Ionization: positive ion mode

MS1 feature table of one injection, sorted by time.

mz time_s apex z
163.991 688 1.0e1 -
202.014 689 5.1e0 -
117.959 689 9.2e0 -
142.970 689 6.1e0 -
111.982 690 1.4e1 -
169.979 690 1.2e1 -
577.202 690 1.1e1 -
334.253 690 9.1e0 -
241.893 692 2.0e1 -
113.017 692 1.7e1 -
143.963 692 2.6e1 -
490.263 693 9.1e0 -
452.244 693 2.2e1 -
112.959 693 7.8e0 -
155.006 694 2.0e1 -
158.008 694 1.4e1 -
159.977 694 1.2e1 -
559.190 694 1.1e1 -
538.321 694 2.1e1 -
563.191 695 1.6e1 -
100.012 696 1.5e1 -
101.073 696 1.2e1 -
115.968 696 3.1e1 -
571.231 696 1.0e1 -
130.012 696 1.0e1 -
114.017 696 5.7e0 -
261.226 697 3.5e1 -
537.306 697 4.4e1 -
128.955 697 2.7e1 -
171.990 697 7.1e0 -
163.984 697 6.1e0 -
532.352 698 3.9e1 -
111.519 698 3.5e1 -
112.519 698 2.1e1 -
140.965 698 1.2e1 -
140.996 699 2.0e1 -
156.989 699 1.2e1 -
101.008 699 6.1e0 -
579.290 700 3.4e1 -
182.979 700 3.4e1 -
101.506 700 5.4e0 -
144.987 700 7.1e0 -
114.970 700 5.1e0 -
111.522 701 3.4e1 -
144.991 701 5.1e0 -
243.884 702 1.5e1 -
165.987 702 1.0e1 -
245.885 702 8.1e0 -
155.002 703 2.1e1 -
110.521 703 1.0e1 -
125.964 703 7.1e0 -
171.153 703 5.1e0 -
143.960 704 3.3e1 -
223.996 704 1.8e1 -
619.286 705 1.1e1 -
142.962 705 9.1e0 -
110.525 705 8.1e0 -
116.975 705 5.1e0 -
128.953 705 2.9e1 -
159.969 706 1.3e1 -
303.896 706 5.1e0 -
102.093 706 1.4e1 -
130.016 706 7.1e0 -
102.127 706 7.1e0 -
241.893 707 2.3e1 -
101.072 707 1.0e1 -
101.013 707 9.4e0 -
184.990 708 3.7e1 -
158.007 709 1.4e1 -
143.964 709 2.9e1 -
522.295 709 2.5e1 -
102.013 709 5.1e0 -
100.011 710 1.5e1 -
126.969 710 6.1e0 -
179.000 710 5.1e0 -
101.511 710 1.0e1 -
113.518 710 5.1e0 -
522.285 711 1.5e1 -
159.967 711 9.6e0 -
241.890 711 2.6e1 -
112.963 711 8.6e0 -
102.512 711 5.1e0 -
140.998 712 2.4e1 -
124.958 712 8.1e0 -
496.353 713 3.4e1 1
128.955 713 2.6e1 -
258.895 713 1.3e1 -
185.988 713 1.0e1 -
165.989 713 9.1e0 -
111.523 714 3.4e1 -
186.961 714 3.1e1 -
100.011 714 1.3e1 -
111.978 715 1.4e1 -
125.965 715 8.1e0 -
130.971 715 2.1e1 -
201.015 715 1.5e1 -
143.962 716 3.1e1 -
282.914 716 7.1e0 -
115.969 716 2.3e1 -
101.075 716 1.1e1 -
169.985 716 1.1e1 -
573.453 717 8.1e0 -
487.161 717 7.1e0 -
489.268 717 2.8e1 -
243.885 717 1.7e1 -
142.996 717 9.1e0 -
145.934 717 5.1e0 -
117.963 718 1.3e1 -
572.448 718 2.7e1 -
157.001 718 1.0e1 -
486.146 718 1.0e1 -
101.014 718 7.1e0 -
102.130 719 9.1e0 -
512.414 720 1.5e1 -
102.093 720 1.2e1 -
101.072 720 7.9e0 -
114.016 720 6.1e0 -
112.516 720 2.2e1 -
165.986 720 1.1e1 -
130.972 721 2.2e1 -
144.981 721 9.1e0 -
677.373 721 6.1e0 -
110.522 721 6.1e0 -
101.508 722 1.2e1 -
185.990 722 1.0e1 -
236.951 722 6.1e0 -
126.962 722 6.1e0 -
153.955 722 5.5e0 -
149.020 722 5.1e0 -
442.361 722 5.1e0 -
498.405 722 2.5e1 -
125.976 722 8.1e0 -
467.359 723 2.2e1 -
241.889 723 2.2e1 -
108.961 723 6.1e0 -
398.336 723 5.7e0 -
354.944 723 5.1e0 -
336.296 723 4.5e1 -
468.397 723 3.7e1 -
397.352 723 2.0e1 -
291.258 724 4.4e1 -
454.379 724 3.9e1 -
441.360 724 2.5e1 1
245.883 724 9.1e0 -
171.988 724 7.1e0 -
102.511 724 5.7e0 -
109.024 724 5.1e0 -
111.520 725 3.2e1 -
256.916 725 7.1e0 -
140.945 725 7.1e0 -
182.978 725 3.6e1 -
102.093 725 9.1e0 -
415.297 726 3.0e1 -
110.527 726 7.1e0 -
145.954 726 1.8e1 -
393.325 726 1.6e1 -
349.303 726 1.5e1 -
159.977 726 1.3e1 -
117.962 726 1.1e1 -
102.127 726 6.4e0 -
184.989 727 4.3e1 -
241.891 727 3.1e1 -
113.017 727 2.2e1 -
243.893 727 1.7e1 -
112.964 728 1.0e1 -
327.273 728 7.1e0 -
100.012 728 1.6e1 -
201.016 728 1.2e1 -
101.969 728 5.1e0 -
371.279 729 2.3e1 -
142.994 729 1.5e1 -
185.990 729 1.1e1 -
101.069 729 1.0e1 -
110.522 729 9.1e0 -
114.082 729 5.1e0 -
111.976 730 1.1e1 -
101.511 730 9.1e0 -
161.099 730 9.1e0 -
153.959 730 7.4e0 -
112.970 730 6.3e0 -
102.507 730 5.1e0 -
576.406 731 9.8e0 1
126.977 731 5.8e0 -
112.519 732 2.1e1 -
100.010 732 1.6e1 -
124.956 732 7.1e0 -
297.151 732 7.1e0 -
111.983 732 1.6e1 -
115.966 733 2.5e1 -
335.267 733 1.3e1 -
532.396 733 1.3e1 -
169.979 733 6.1e0 -
143.966 734 3.1e1 -
165.991 734 1.3e1 -
472.360 734 8.1e0 -
524.373 734 6.1e0 -
185.988 734 1.0e1 -
178.998 734 9.1e0 -
102.510 734 7.1e0 -
241.885 735 2.1e1 -
